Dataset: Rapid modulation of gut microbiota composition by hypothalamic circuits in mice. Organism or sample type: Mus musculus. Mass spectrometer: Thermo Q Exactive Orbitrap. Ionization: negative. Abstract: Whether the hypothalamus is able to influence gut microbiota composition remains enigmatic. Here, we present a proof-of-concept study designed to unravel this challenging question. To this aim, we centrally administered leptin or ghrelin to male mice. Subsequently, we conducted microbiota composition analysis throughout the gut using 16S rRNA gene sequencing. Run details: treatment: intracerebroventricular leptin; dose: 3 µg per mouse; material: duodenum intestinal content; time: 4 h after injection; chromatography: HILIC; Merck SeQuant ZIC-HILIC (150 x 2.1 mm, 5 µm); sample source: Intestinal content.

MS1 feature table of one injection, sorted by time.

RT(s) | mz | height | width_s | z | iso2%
1597 | 183.8990 | 3.4e4 | 45 | - | -
1597 | 229.9377 | 3.3e4 | 35 | - | -
1597 | 201.9065 | 2.5e4 | 45 | - | -
1600 | 187.8706 | 1.0e5 | 68 | - | -
1600 | 253.8267 | 5.8e4 | 45 | - | -
1600 | 144.0466 | 4.1e4 | 158 | - | -
1600 | 228.9042 | 3.6e4 | 26 | - | -
1600 | 265.9117 | 3.6e4 | 45 | - | -
1603 | 172.8688 | 1.0e5 | 145 | - | -
1603 | 119.0362 | 3.8e4 | 42 | - | -
1603 | 312.9288 | 3.2e4 | 35 | - | -
1603 | 202.9298 | 2.5e4 | 23 | - | -
1606 | 317.8304 | 1.3e5 | 48 | - | -
1606 | 303.0834 | 1.1e5 | 479 | - | -
1606 | 146.9841 | 1.1e5 | 206 | - | -
1606 | 157.8844 | 9.5e4 | 232 | - | -
1606 | 219.8458 | 8.4e4 | 71 | - | -
1606 | 258.8188 | 7.7e4 | 119 | - | -
1606 | 142.9830 | 6.8e4 | 158 | - | -
1606 | 116.9085 | 5.6e4 | 32 | - | -
1606 | 261.8129 | 4.9e4 | 52 | - | -
1606 | 235.9265 | 4.4e4 | 71 | - | -
1610 | 257.8192 | 8.0e5 | 209 | - | -
1610 | 91.0272 | 3.6e5 | 23 | - | -
1610 | 259.8159 | 2.9e5 | 186 | - | -
1610 | 315.8335 | 1.7e5 | 52 | - | -
1610 | 186.8649 | 1.6e5 | 158 | - | -
1610 | 282.8411 | 6.0e4 | 80 | - | -
1610 | 224.8276 | 5.7e4 | 122 | - | -
1610 | 403.3067 | 5.4e4 | 77 | - | -
1610 | 103.0048 | 3.7e4 | 19 | - | -
1610 | 185.0575 | 2.8e4 | 42 | - | -
1610 | 243.0623 | 2.7e4 | 19 | - | -
1613 | 255.8221 | 8.4e5 | 196 | - | -
1613 | 213.8840 | 1.7e5 | 184 | - | -
1613 | 154.9295 | 3.0e4 | 23 | - | -
1616 | 191.8633 | 4.5e4 | 68 | - | -
1616 | 236.9536 | 4.5e4 | 174 | - | -
1616 | 486.8765 | 3.7e4 | 26 | - | -
1619 | 90.9815 | 3.9e5 | 22 | - | -
1619 | 265.8505 | 1.0e5 | 52 | - | -
1619 | 267.8476 | 6.5e4 | 87 | - | -
1619 | 185.0938 | 4.2e4 | 218 | - | -
1619 | 205.8403 | 4.0e4 | 167 | - | -
1623 | 169.0882 | 2.8e4 | 39 | - | -
1626 | 138.8614 | 4.2e4 | 87 | - | -
1629 | 91.0285 | 2.6e5 | 13 | - | -
1629 | 162.0572 | 6.5e4 | 113 | - | -
1632 | 183.0047 | 5.5e4 | 55 | - | -
1635 | 91.0276 | 3.3e5 | 32 | - | -
1635 | 181.9482 | 6.8e4 | 164 | - | -
1635 | 195.9065 | 3.9e4 | 42 | - | -
1639 | 146.9611 | 8.6e4 | 42 | - | -
1639 | 307.8732 | 3.9e4 | 176 | - | -
1642 | 157.9773 | 1.9e5 | 206 | - | -
1642 | 363.8349 | 5.7e4 | 55 | - | -
1642 | 142.9829 | 5.0e4 | 90 | - | -
1642 | 299.9309 | 3.1e4 | 26 | - | -
1642 | 313.9310 | 3.0e4 | 22 | - | -
1645 | 347.8611 | 1.0e5 | 135 | - | -
1645 | 146.9736 | 9.3e4 | 35 | - | -
1645 | 237.8615 | 6.5e4 | 151 | - | -
1645 | 119.0363 | 4.6e4 | 100 | - | -
1645 | 115.0414 | 4.3e4 | 87 | - | -
1645 | 162.8952 | 4.3e4 | 67 | - | -
1645 | 265.8772 | 3.5e4 | 32 | - | -
1648 | 182.9809 | 1.6e5 | 164 | - | -
1648 | 262.8829 | 1.4e5 | 160 | - | -
1648 | 147.9642 | 9.8e4 | 270 | - | -
1648 | 187.8531 | 7.3e4 | 48 | - | -
1648 | 220.8735 | 7.1e4 | 109 | - | -
1648 | 221.8428 | 6.7e4 | 225 | - | -
1648 | 147.9713 | 4.8e4 | 77 | - | -
1648 | 148.9812 | 4.7e4 | 74 | - | -
1648 | 265.9116 | 4.1e4 | 93 | - | -
1648 | 160.9165 | 3.4e4 | 36 | - | -
1648 | 295.2277 | 3.2e4 | 51 | - | -
1648 | 255.9222 | 3.0e4 | 26 | - | -
1652 | 374.8800 | 1.0e5 | 119 | - | -
1652 | 365.8323 | 4.1e4 | 19 | - | -
1652 | 153.9011 | 3.7e4 | 61 | - | -
1652 | 165.0205 | 2.7e4 | 35 | - | -
1655 | 86.0001 | 6.9e5 | 106 | - | -
1655 | 163.8407 | 1.6e5 | 305 | - | -
1655 | 291.8990 | 7.5e4 | 109 | - | -
1655 | 320.8421 | 6.3e4 | 145 | - | -
1655 | 123.0628 | 4.5e4 | 51 | - | -
1655 | 432.8386 | 4.0e4 | 90 | - | -
1655 | 376.8770 | 3.6e4 | 68 | - | -
1655 | 174.0418 | 3.6e4 | 96 | - | -
1655 | 185.8461 | 3.5e4 | 35 | - | -
1655 | 74.0249 | 3.4e4 | 58 | - | -
1655 | 232.0466 | 3.1e4 | 23 | - | -
1655 | 106.0058 | 3.1e4 | 32 | - | -
1658 | 231.9438 | 7.7e5 | 228 | - | -
1658 | 235.9539 | 3.7e5 | 183 | - | -
1658 | 208.9351 | 2.6e5 | 218 | - | -
1658 | 91.0152 | 1.3e5 | 36 | - | -
1658 | 401.8989 | 1.1e5 | 141 | - | -
1658 | 172.9588 | 8.5e4 | 158 | - | -
1658 | 349.8581 | 6.7e4 | 61 | - | -
1658 | 237.9505 | 3.9e4 | 122 | - | -
1658 | 229.0878 | 3.3e4 | 77 | - | -
1661 | 132.8691 | 7.0e5 | 514 | - | -
1661 | 68.9958 | 6.6e5 | 39 | - | -
1661 | 182.9815 | 2.5e5 | 80 | - | -
1661 | 218.8767 | 2.1e5 | 167 | - | -
1661 | 289.9020 | 1.9e5 | 202 | - | -
1661 | 332.8952 | 1.3e5 | 177 | - | -
1661 | 187.9352 | 7.4e4 | 26 | - | -
1661 | 278.8571 | 6.7e4 | 135 | - | -
1661 | 417.8729 | 6.1e4 | 196 | - | -
1661 | 220.9273 | 5.0e4 | 135 | - | -
1661 | 261.8128 | 4.5e4 | 55 | - | -
1661 | 132.0679 | 4.4e4 | 125 | - | -
1661 | 339.2001 | 3.4e4 | 23 | - | -
1661 | 475.8319 | 3.3e4 | 19 | - | -
1661 | 255.2327 | 3.1e4 | 58 | - | -
1661 | 304.2363 | 2.5e4 | 35 | - | -
1664 | 183.8990 | 3.1e4 | 67 | - | -
1664 | 137.0006 | 2.4e4 | 19 | - | -
1668 | 91.9908 | 7.6e4 | 260 | - | -
1668 | 183.0050 | 7.1e4 | 19 | - | -
1668 | 322.8390 | 5.9e4 | 112 | - | -
1668 | 168.9822 | 4.3e4 | 16 | - | -
1668 | 82.9547 | 3.6e4 | 26 | - | -
1671 | 68.9955 | 6.7e5 | 16 | - | -
1671 | 210.9322 | 9.8e4 | 183 | - | -
1671 | 118.9320 | 5.9e4 | 122 | - | -
1674 | 316.9213 | 2.9e5 | 222 | - | -
1674 | 206.9224 | 1.8e5 | 228 | - | -
1674 | 195.8772 | 2.8e4 | 42 | - | -
1677 | 185.0574 | 4.0e4 | 35 | - | -
1681 | 91.0277 | 3.3e5 | 67 | - | -
1681 | 90.9812 | 3.3e5 | 74 | - | -
1681 | 305.8762 | 9.4e4 | 189 | - | -
1681 | 232.9319 | 8.3e4 | 128 | - | -
1681 | 92.0107 | 7.0e4 | 74 | - | -
1681 | 182.9243 | 5.6e4 | 119 | - | -
1681 | 156.0676 | 5.1e4 | 51 | - | -
1681 | 213.9115 | 4.4e4 | 202 | - | -
1681 | 228.9032 | 3.9e4 | 74 | - | -
1681 | 154.8819 | 3.4e4 | 51 | - | -
1681 | 226.1199 | 2.7e4 | 35 | - | -
1681 | 243.0096 | 2.7e4 | 26 | - | -
1681 | 192.8564 | 2.5e4 | 29 | - | -
1684 | 514.2832 | 5.2e4 | 32 | - | -
1684 | 400.2788 | 4.0e4 | 55 | - | -
1684 | 154.0520 | 2.5e4 | 22 | - | -
1687 | 222.8303 | 5.9e4 | 167 | - | -
1687 | 187.1095 | 5.2e4 | 141 | - | -
1687 | 120.9020 | 3.2e4 | 55 | - | -
1687 | 297.1133 | 2.9e4 | 38 | - | -
1687 | 177.9137 | 2.9e4 | 74 | - | -
1690 | 91.0139 | 1.1e5 | 29 | - | -
1690 | 327.2331 | 5.5e4 | 180 | - | -
1690 | 338.8130 | 4.9e4 | 103 | - | -
1690 | 94.9726 | 3.6e4 | 19 | - | -
1690 | 137.0467 | 2.9e4 | 38 | - | -
1697 | 80.9753 | 8.8e5 | 19 | - | -
1697 | 182.9978 | 2.5e5 | 174 | - | -
1697 | 216.8814 | 9.7e4 | 80 | - | -
1697 | 159.8463 | 8.0e4 | 131 | - | -
1697 | 390.8538 | 6.7e4 | 26 | - | -
1697 | 316.9104 | 6.0e4 | 206 | - | -
1697 | 187.8730 | 5.5e4 | 51 | - | -
1697 | 280.8542 | 4.6e4 | 192 | - | -
1697 | 224.0415 | 4.4e4 | 58 | - | -
1697 | 295.8200 | 3.9e4 | 116 | - | -
1697 | 172.9424 | 3.9e4 | 58 | - | -
1697 | 188.9502 | 3.3e4 | 19 | - | -
1697 | 147.0059 | 3.0e4 | 38 | - | -
1697 | 131.0475 | 2.9e4 | 70 | - | -
1700 | 187.9426 | 7.6e4 | 186 | - | -
1700 | 246.9272 | 5.3e4 | 103 | - | -
1700 | 119.9502 | 4.3e4 | 48 | - | -
1700 | 180.0675 | 2.8e4 | 32 | - | -
1703 | 249.9219 | 8.4e4 | 96 | - | -
1703 | 264.8800 | 8.3e4 | 202 | - | -
1706 | 68.9958 | 8.1e5 | 32 | - | -
1706 | 248.9219 | 7.1e5 | 189 | - | -
1706 | 138.0321 | 5.7e4 | 132 | - | -
1706 | 91.0216 | 5.2e4 | 109 | - | -
1706 | 262.9373 | 4.2e4 | 163 | - | -
1706 | 172.0989 | 3.5e4 | 45 | - | -
1706 | 160.9164 | 2.9e4 | 19 | - | -
1706 | 161.9147 | 2.6e4 | 48 | - | -
1706 | 299.9190 | 2.6e4 | 35 | - | -
1706 | 117.9300 | 2.5e4 | 74 | - | -
1709 | 104.9551 | 1.4e5 | 260 | - | -
1709 | 183.0550 | 6.3e4 | 148 | - | -
1709 | 117.0571 | 4.2e4 | 106 | - | -
1709 | 62.0013 | 2.7e4 | 164 | - | -
1709 | 127.0526 | 2.5e4 | 26 | - | -
1713 | 71.0139 | 2.1e5 | 158 | - | -
1713 | 146.9609 | 8.2e4 | 54 | - | -
1713 | 113.0258 | 3.8e4 | 180 | - | -
1713 | 173.0941 | 3.7e4 | 48 | - | -
1713 | 365.8320 | 3.5e4 | 61 | - | -
1716 | 61.9865 | 9.4e4 | 96 | - | -
